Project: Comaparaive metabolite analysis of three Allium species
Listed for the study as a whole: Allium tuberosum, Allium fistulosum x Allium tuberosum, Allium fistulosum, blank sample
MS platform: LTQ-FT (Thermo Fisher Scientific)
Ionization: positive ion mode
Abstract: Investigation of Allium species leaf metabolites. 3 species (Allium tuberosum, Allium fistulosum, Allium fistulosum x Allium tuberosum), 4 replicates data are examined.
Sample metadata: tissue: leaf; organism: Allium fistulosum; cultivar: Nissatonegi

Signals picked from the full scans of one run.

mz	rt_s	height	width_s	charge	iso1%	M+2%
547.937	310	2.8e4	16	3	62	-
641.272	310	2.5e4	12	-	-	-
541.283	310	2.5e4	9	-	-	-
813.998	310	2.4e4	38	-	-	-
1253.539	310	2.3e4	119	1	65	-
829.374	310	2.2e4	40	-	-	-
609.231	310	2.0e4	10	-	-	-
811.343	310	1.9e4	12	-	-	-
571.330	310	1.8e4	41	-	-	-
1185.657	310	1.6e4	50	-	-	-
1081.560	310	1.6e4	41	-	-	-
359.743	310	1.5e4	13	-	-	-
579.272	310	1.5e4	82	-	-	-
269.809	310	1.4e4	13	-	-	-
810.483	310	1.4e4	37	3	119	-
1114.521	310	1.3e4	7	-	-	-
265.954	311	6.3e4	9	-	-	-
307.997	311	4.4e4	38	1	16	-
313.992	314	3.0e4	51	-	-	-
821.910	314	1.5e4	35	-	-	-
1141.664	317	1.3e4	79	-	-	-
311.002	319	7.1e4	16	-	-	-
811.389	319	4.2e4	15	-	-	-
380.033	319	3.3e4	18	-	-	-
811.458	319	2.6e4	13	-	-	-
312.999	319	2.5e4	34	-	-	-
844.462	319	1.6e4	52	-	-	-
553.932	320	2.5e4	40	-	-	-
984.318	320	1.4e4	52	-	-	-
376.039	326	9.1e4	28	-	-	-
236.184	326	5.0e4	18	-	-	-
235.183	326	3.1e4	6	-	-	-
821.914	326	1.5e4	52	-	-	-
267.952	328	4.4e4	12	-	-	-
311.002	336	6.2e4	7	-	-	-
811.342	336	1.4e4	34	-	-	-
309.004	338	5.6e4	15	-	-	-
267.952	338	4.3e4	7	-	-	-
380.033	339	3.3e4	13	-	-	-
307.993	341	1.7e4	22	-	-	-
811.379	342	3.4e4	38	-	-	-
834.914	342	1.7e4	19	-	-	-
1080.225	342	1.6e4	32	-	-	-
548.272	342	1.3e4	19	-	-	-
821.986	342	1.2e4	28	-	-	-
265.954	344	6.7e4	31	-	-	-
309.994	344	6.1e4	12	-	-	-
415.199	344	2.3e4	56	-	-	-
415.450	344	1.6e4	18	-	-	-
814.974	344	1.4e4	21	-	-	-
311.002	345	7.4e4	28	-	-	-
235.183	347	3.1e4	7	-	-	-
1141.665	354	1.6e4	22	-	-	-
313.992	356	2.1e4	19	-	-	-
267.952	357	4.0e4	9	-	-	-
609.241	359	3.8e4	12	-	-	-
540.948	359	2.8e4	15	-	-	-
553.932	359	2.6e4	25	-	-	-
309.991	360	1.6e4	7	-	-	-
1119.733	360	1.5e4	37	-	-	-
1185.654	362	1.6e4	9	-	-	-
667.229	372	1.0e5	5	-	-	-
505.177	372	5.8e4	5	-	-	-
685.240	372	3.2e4	9	-	-	-
361.134	372	3.2e4	7	-	-	-
723.196	372	2.4e4	7	-	-	-
326.112	372	1.7e4	7	-	-	-
381.079	374	6.4e4	8	-	-	-
204.087	374	4.5e4	8	-	-	-
469.120	374	3.9e4	7	-	-	-
343.123	374	3.1e4	7	-	-	-
1495.688	374	1.6e4	13	-	-	-
559.152	376	2.5e4	7	-	-	-
388.087	376	1.6e4	10	-	-	-
298.062	377	1.0e5	13	-	-	-
594.108	377	7.8e4	12	1	16	-
462.182	377	3.1e4	7	-	-	-
249.207	381	6.3e4	10	-	-	-
249.206	384	6.9e4	20	-	-	-
412.053	384	6.5e4	7	-	-	-
576.098	386	4.9e4	7	-	-	-
157.097	387	7.6e4	7	-	-	-
445.119	387	1.4e4	12	-	-	-
1142.416	389	8.9e4	5	-	-	-
364.269	389	5.9e4	7	-	-	-
446.186	389	2.6e4	7	-	-	-
487.166	391	6.3e4	7	-	-	-
1386.498	391	4.4e4	11	-	-	-
490.177	393	1.0e5	15	-	-	-
343.123	393	8.1e4	11	-	-	-
847.293	393	7.3e4	7	-	-	-
505.176	393	7.2e4	7	-	-	-
523.187	393	5.6e4	7	-	-	-
1198.411	393	5.3e4	7	-	-	-
1369.970	393	3.3e4	7	2	209	-
465.127	393	2.4e4	23	-	-	-
1053.812	395	6.5e4	9	-	-	-
360.153	395	4.4e4	13	-	-	-
1224.871	395	4.3e4	8	-	-	-
1225.332	395	3.9e4	8	-	-	-
